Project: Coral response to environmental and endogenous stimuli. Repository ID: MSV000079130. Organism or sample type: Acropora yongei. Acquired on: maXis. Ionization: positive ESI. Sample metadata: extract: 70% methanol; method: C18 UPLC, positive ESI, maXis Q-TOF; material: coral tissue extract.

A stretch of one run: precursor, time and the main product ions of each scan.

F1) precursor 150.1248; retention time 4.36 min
Ion m/z	rel. int.
150.128	34
136.107	16
135.103	100
134.097	73
122.098	6
121.084	9
120.080	31
118.066	5
115.058	4
109.088	4
108.079	5
107.077	5
106.066	6
93.074	5
49.033	5

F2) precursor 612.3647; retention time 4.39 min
Ion m/z	rel. int.
612.370	100
610.373	14
594.381	10
594.348	12
506.807	14
503.261	13
502.269	10
457.981	15
439.875	10
433.919	13
423.236	13
417.218	11
414.844	13
395.172	13
389.897	12
389.248	10
337.133	12
335.184	9
311.189	9
301.180	12
294.272	11
290.152	13
289.140	10
271.034	12
250.124	14
227.123	13
211.074	11
204.044	16
184.068	10
175.042	10
153.086	15
141.048	12
132.100	9
109.067	12
107.968	12
104.110	18

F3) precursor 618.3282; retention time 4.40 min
Ion m/z	rel. int.
618.333	10
580.349	10
568.847	13
565.298	13
555.292	11
534.550	9
494.242	11
463.230	10
462.228	9
459.878	11
447.829	10
437.300	9
409.217	9
407.078	12
403.200	11
396.015	11
383.038	10
377.087	11
365.194	12
355.088	12
349.158	12
345.919	12
341.800	11
327.144	13
287.170	13
287.147	10
281.179	14
277.158	10
275.161	13
275.102	10
229.041	9
184.073	100
151.111	13
147.111	10
143.064	10
104.103	11

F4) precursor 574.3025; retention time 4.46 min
Ion m/z	rel. int.
570.197	9
539.121	11
538.296	18
509.243	8
486.869	5
469.855	8
462.832	8
455.175	11
416.857	8
411.781	7
410.059	8
409.024	8
396.828	9
396.321	7
362.136	8
344.152	10
334.897	8
330.071	7
321.165	12
309.167	10
297.206	14
295.212	10
279.120	11
270.864	11
258.116	9
242.064	11
202.054	8
186.077	10
185.069	8
184.072	100
127.031	13
124.991	10
106.992	11
105.074	9
104.105	16
95.054	12

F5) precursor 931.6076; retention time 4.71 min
Ion m/z	rel. int.
931.612	8
864.751	7
850.914	9
845.223	7
824.276	8
724.574	10
691.841	12
680.227	10
654.818	15
654.365	9
567.288	10
522.255	11
488.306	10
483.253	9
469.708	7
469.337	13
468.381	10
468.301	8
467.685	8
467.320	32
466.836	7
466.318	100
465.246	9
449.298	18
448.303	38
431.302	10
430.294	42
423.273	10
415.250	14
413.284	17
413.160	8
412.284	42
399.274	7
337.242	14
320.171	8
144.018	8

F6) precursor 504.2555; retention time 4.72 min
Ion m/z	rel. int.
504.262	100
502.455	17
487.273	8
486.253	14
479.171	7
476.252	9
474.859	6
472.300	9
460.822	6
445.239	7
442.267	4
422.500	11
421.098	5
417.211	8
415.213	7
400.986	7
395.169	6
389.359	7
353.893	10
315.127	8
309.048	12
256.163	9
256.048	14
255.164	13
244.121	10
240.142	9
235.169	10
220.955	5
216.083	11
215.081	9
181.068	10
179.106	8
162.021	9
126.006	13
123.079	8
122.105	10

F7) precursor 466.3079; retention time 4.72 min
Ion m/z	rel. int.
414.294	12
413.285	29
412.285	92
338.258	34
337.253	100
319.241	59
295.242	15
295.210	15
293.227	14
267.214	14
243.173	12
242.196	18
241.194	21
241.158	19
238.151	13
237.163	12
229.157	16
227.180	34
227.143	32
224.152	15
223.147	28
213.163	16
211.148	22
210.135	13
209.133	36
201.162	14
200.151	15
199.151	12
198.109	16
197.135	13
175.145	15
158.080	22
157.102	16
135.081	12
131.084	13
117.070	14

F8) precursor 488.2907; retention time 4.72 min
Ion m/z	rel. int.
488.298	100
471.280	5
470.275	16
469.320	6
456.229	4
452.288	6
431.299	3
415.287	6
415.189	5
414.272	11
413.266	20
412.279	6
399.290	6
388.159	6
385.110	6
357.057	6
348.857	4
343.127	5
334.908	4
333.925	7
316.878	4
313.205	5
312.884	8
305.188	5
304.896	5
295.069	5
274.911	5
237.095	7
236.933	7
209.131	8
191.103	6
185.009	6
166.087	7
162.019	7
133.100	7
109.025	7

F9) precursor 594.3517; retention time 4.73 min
Ion m/z	rel. int.
592.340	12
591.286	11
578.368	23
577.354	40
576.351	100
560.341	20
559.335	16
558.339	31
514.358	10
499.309	14
433.911	10
419.817	10
417.223	11
416.238	16
415.262	10
413.383	11
413.225	18
388.237	9
387.231	14
360.978	10
349.170	11
339.285	11
322.072	10
307.148	11
267.146	9
214.043	10
185.127	11
184.073	10
146.978	10
146.080	12
133.100	26
132.102	76
130.889	16
123.041	11
105.112	15
104.107	82

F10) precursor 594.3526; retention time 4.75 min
Ion m/z	rel. int.
578.378	17
578.346	15
577.361	29
576.408	14
576.353	100
559.353	16
558.330	31
535.172	14
522.282	13
504.243	16
495.110	14
478.291	15
477.238	14
463.102	18
456.275	14
426.941	20
420.204	16
416.227	22
388.237	16
387.222	28
365.145	14
317.179	14
306.914	16
293.152	16
252.156	19
241.133	14
204.039	14
185.061	17
179.110	14
158.965	17
132.100	81
107.968	19
105.125	16
105.111	13
104.106	62
104.030	18

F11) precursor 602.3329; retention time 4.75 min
Ion m/z	rel. int.
600.363	10
584.341	9
582.317	10
566.325	8
564.335	7
564.286	19
542.235	7
539.356	9
522.305	11
507.565	9
467.223	8
428.707	8
403.282	7
397.201	8
383.253	11
361.205	7
354.196	7
352.207	9
342.128	8
321.036	7
288.930	9
279.057	11
258.104	11
255.122	9
249.137	8
219.932	8
185.080	11
184.071	100
180.931	7
161.078	7
155.008	10
142.943	8
136.075	10
135.012	13
124.998	8
104.107	20

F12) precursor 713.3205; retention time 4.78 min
Ion m/z	rel. int.
711.315	100
710.378	32
710.309	46
683.870	31
665.247	35
642.359	29
618.753	31
617.259	37
614.750	28
586.324	33
585.900	29
582.081	43
571.290	30
554.261	29
549.273	31
533.778	34
522.204	36
513.045	35
496.816	33
484.189	48
482.784	39
457.176	36
447.084	30
444.873	26
413.244	44
385.199	28
373.059	54
345.172	35
344.850	35
327.155	26
296.033	40
249.150	26
242.147	42
237.101	35
129.100	46
114.052	46

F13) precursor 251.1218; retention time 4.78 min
Ion m/z	rel. int.
245.092	16
242.054	17
220.030	14
216.045	11
208.949	11
206.119	13
203.034	8
194.946	12
193.070	8
170.967	14
151.101	14
151.072	18
150.064	12
149.059	32
147.082	18
147.017	12
136.973	13
136.094	14
134.942	17
124.134	5
124.016	16
123.047	13
121.028	100
120.098	12
115.967	8
111.042	16
109.106	12
105.072	18
93.035	18

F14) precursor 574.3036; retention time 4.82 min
Ion m/z	rel. int.
574.296	8
572.342	10
547.028	6
534.238	9
523.123	11
515.211	7
459.192	6
444.970	10
436.073	11
423.859	6
420.832	7
411.035	7
406.865	11
406.199	9
404.052	10
396.182	6
394.105	7
359.814	6
353.856	6
347.234	8
343.075	6
314.925	8
312.127	9
301.209	9
300.912	10
300.884	6
298.167	7
275.198	9
220.934	9
207.101	8
185.071	9
184.074	100
174.098	11
168.114	6
127.035	9
104.109	10

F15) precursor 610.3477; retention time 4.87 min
Ion m/z	rel. int.
607.368	18
592.349	20
575.332	13
532.690	12
531.083	12
525.357	12
525.285	49
524.285	100
514.945	13
507.273	18
506.306	16
506.271	14
494.261	14
468.187	11
466.767	13
429.165	17
423.228	15
408.855	15
388.264	14
375.351	12
365.134	12
350.808	11
346.178	12
346.134	12
326.160	13
325.150	13
293.175	14
292.919	13
235.099	11
178.107	17
161.093	13
136.075	11
132.103	42
129.098	15
109.967	14
104.111	12

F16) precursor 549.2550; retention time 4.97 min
Ion m/z	rel. int.
531.242	75
489.238	68
465.245	71
461.249	62
461.164	79
437.237	69
434.869	72
414.929	84
411.155	79
404.240	94
388.440	87
387.206	94
358.115	93
344.942	85
343.159	75
336.888	62
330.873	72
311.122	100
299.202	66
293.123	75
281.109	75
253.133	75
245.072	94
219.050	87
203.051	72
202.065	74
192.934	71
189.136	62
189.004	72
184.071	72
165.113	65
162.921	82
133.971	71
127.028	63
125.002	71
107.968	93

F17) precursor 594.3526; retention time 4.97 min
Ion m/z	rel. int.
592.347	100
591.346	39
591.300	32
581.236	26
574.324	29
566.344	22
533.222	28
489.850	22
474.828	27
463.179	26
455.200	27
455.085	25
431.084	35
423.121	24
404.192	25
403.292	32
398.141	34
395.208	22
381.222	28
360.909	25
353.193	29
347.219	37
339.112	37
313.186	37
311.154	37
309.842	24
306.144	28
285.174	25
223.238	22
219.168	31
191.020	32
149.092	28
140.064	29
132.099	27
123.087	37
104.106	71

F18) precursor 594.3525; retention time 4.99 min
Ion m/z	rel. int.
592.339	15
592.266	12
577.381	14
576.339	16
575.350	12
558.364	14
477.256	14
445.310	12
445.239	14
422.872	16
416.224	14
415.185	12
414.018	17
409.189	15
388.225	14
387.919	14
377.203	14
353.152	14
349.192	12
326.943	17
313.134	13
303.190	11
275.085	13
239.128	14
230.924	14
208.104	12
195.102	12
193.081	12
178.111	41
169.091	12
141.105	15
132.102	24
129.046	15
121.038	17
105.109	14
104.106	100

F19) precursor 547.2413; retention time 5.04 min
Ion m/z	rel. int.
547.247	100
532.666	11
507.515	12
469.850	11
442.028	15
437.817	10
437.167	11
432.958	13
432.809	10
415.177	9
411.398	14
405.329	9
405.297	12
403.972	9
401.209	13
389.222	12
385.200	14
359.126	15
356.173	10
347.194	12
331.124	13
330.899	13
327.894	13
318.865	9
313.162	9
275.188	9
273.099	12
263.131	9
259.121	15
259.080	10
247.137	12
214.990	10
203.071	10
203.048	11
202.062	13
101.064	12

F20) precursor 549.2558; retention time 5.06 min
Ion m/z	rel. int.
547.252	76
536.371	52
534.347	73
461.271	60
437.271	58
422.987	63
413.172	50
388.225	64
365.151	71
360.400	74
359.130	100
358.121	58
337.912	61
327.123	56
309.139	56
308.153	63
304.993	48
292.885	73
278.895	53
271.165	57
252.994	69
247.065	52
227.187	65
227.121	50
223.093	51
221.085	55
209.050	61
203.045	55
169.093	52
156.033	57
138.128	47
135.116	48
121.104	65
107.972	53
103.036	49
48.996	77

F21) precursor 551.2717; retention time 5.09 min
Ion m/z	rel. int.
549.269	100
548.252	19
547.149	6
545.005	5
519.802	5
504.145	5
495.323	5
464.264	5
451.222	5
442.204	6
417.256	5
404.236	5
388.225	6
387.216	6
385.891	5
366.097	5
327.221	5
325.197	5
318.915	6
310.810	4
305.156	5
294.136	5
288.082	5
280.129	4
277.139	7
259.077	9
259.037	6
251.123	6
248.083	5
235.095	5
211.040	6
184.071	13
179.073	8
177.092	5
173.133	7
99.079	4

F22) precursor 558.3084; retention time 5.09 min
Ion m/z	rel. int.
541.332	9
513.239	12
501.200	14
485.894	13
483.021	11
473.239	18
467.141	10
450.282	14
436.980	11
426.863	10
423.204	11
401.257	9
390.161	15
383.245	9
356.902	10
331.232	10
303.018	12
300.177	10
299.154	11
292.892	9
291.055	15
288.927	17
280.152	12
251.130	12
233.122	13
229.053	13
218.009	15
208.139	13
186.151	10
185.073	23
184.074	100
175.077	15
157.089	14
143.086	12
133.104	11
131.080	10

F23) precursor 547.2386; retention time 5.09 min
Ion m/z	rel. int.
544.313	61
535.633	49
489.243	45
484.325	75
462.871	39
445.189	87
428.934	64
428.844	87
425.151	90
413.176	51
407.801	81
392.184	48
387.214	75
375.131	64
367.164	64
358.110	64
349.147	82
347.146	42
346.916	36
324.003	81
309.941	58
274.812	58
273.958	84
267.123	39
264.129	49
263.015	82
230.930	48
215.072	57
206.900	100
197.078	40
185.080	63
184.074	66
165.088	45
158.963	61
147.118	54
104.109	81

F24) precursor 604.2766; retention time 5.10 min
Ion m/z	rel. int.
557.288	8
547.238	14
480.309	8
422.295	10
422.197	8
421.294	8
420.276	11
414.269	15
411.850	12
406.845	9
401.267	16
357.244	10
347.149	12
326.145	9
320.014	13
300.243	9
293.055	23
267.152	8
260.054	10
213.112	8
189.169	12
184.073	100
172.124	9
171.114	11
168.109	9
161.133	9
139.108	8
137.089	9
133.097	9
125.000	21
121.102	9
107.083	8
105.066	8
104.111	11
95.087	11
93.070	14

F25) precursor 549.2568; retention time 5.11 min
Ion m/z	rel. int.
549.264	100
547.256	28
535.346	18
534.344	31
491.234	10
454.016	11
430.861	8
397.244	9
387.211	12
387.155	8
379.138	9
374.202	11
365.910	9
363.106	16
361.197	8
361.140	11
359.129	8
358.125	17
349.214	11
339.160	9
322.940	12
321.165	10
313.134	9
295.236	10
256.156	10
255.084	9
207.066	9
187.108	12
184.074	8
135.966	10
128.958	12
116.963	9
114.031	9
107.972	10
104.108	33
86.096	13

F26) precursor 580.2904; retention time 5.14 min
Ion m/z	rel. int.
578.356	11
522.232	16
521.226	100
520.212	9
519.220	18
483.135	9
477.169	8
466.887	9
454.886	9
452.838	9
442.279	10
429.511	13
416.077	8
408.416	8
398.283	9
398.237	38
397.231	79
396.219	21
395.218	48
394.840	9
394.200	9
388.868	8
382.903	9
378.081	8
357.246	12
347.179	8
305.900	9
265.198	10
252.061	10
240.096	11
236.914	8
231.067	9
164.079	10
147.988	9
146.982	33
104.104	16

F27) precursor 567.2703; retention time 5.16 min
Ion m/z	rel. int.
565.239	15
549.259	21
511.342	13
507.246	13
494.823	15
478.522	16
443.184	25
442.171	50
441.171	100
440.160	13
439.155	16
427.154	15
407.062	16
393.229	16
392.814	14
388.299	15
388.146	18
359.135	14
358.115	25
353.171	13
349.128	14
332.117	17
307.113	16
305.177	18
259.077	17
259.037	15
252.143	18
235.022	15
223.090	15
214.923	16
204.053	16
186.075	16
179.067	18
163.110	18
157.047	14
104.109	16

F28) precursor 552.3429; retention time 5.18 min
Ion m/z	rel. int.
552.351	100
550.331	8
549.292	5
538.598	5
535.346	36
534.341	90
484.837	5
431.195	6
403.204	6
398.209	6
391.833	4
364.225	4
362.221	6
361.207	8
349.080	6
339.182	5
314.082	5
306.154	10
304.110	5
293.109	5
252.136	6
247.087	6
234.133	8
222.003	5
202.069	6
201.082	5
198.974	6
191.073	5
185.080	6
184.072	20
178.110	8
143.086	5
133.109	4
132.101	36
105.108	6
104.108	36

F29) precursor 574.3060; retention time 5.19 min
Ion m/z	rel. int.
572.466	9
563.846	10
560.353	7
540.281	5
519.257	8
517.232	6
516.277	6
515.256	6
514.253	5
513.252	6
511.140	5
461.236	7
453.219	8
449.206	6
448.208	5
414.236	6
413.232	7
405.193	7
395.224	7
367.171	7
341.238	7
341.212	6
293.201	5
288.924	7
279.150	7
259.050	6
240.098	8
207.132	8
186.074	9
185.077	14
184.162	5
184.073	100
153.057	8
145.097	10
120.077	7
104.108	10

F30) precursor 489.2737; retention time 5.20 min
Ion m/z	rel. int.
473.281	72
459.260	53
457.228	50
449.207	54
430.221	78
418.256	78
416.881	88
410.849	54
410.208	84
405.213	97
405.125	74
400.173	56
379.157	60
377.137	50
369.141	100
369.076	74
364.085	76
353.152	81
351.188	54
300.919	56
297.171	65
285.103	66
278.150	62
278.107	91
256.998	74
251.120	54
250.115	56
243.090	87
236.002	54
213.031	62
195.060	49
195.035	63
152.890	54
150.105	69
139.075	74
121.099	44
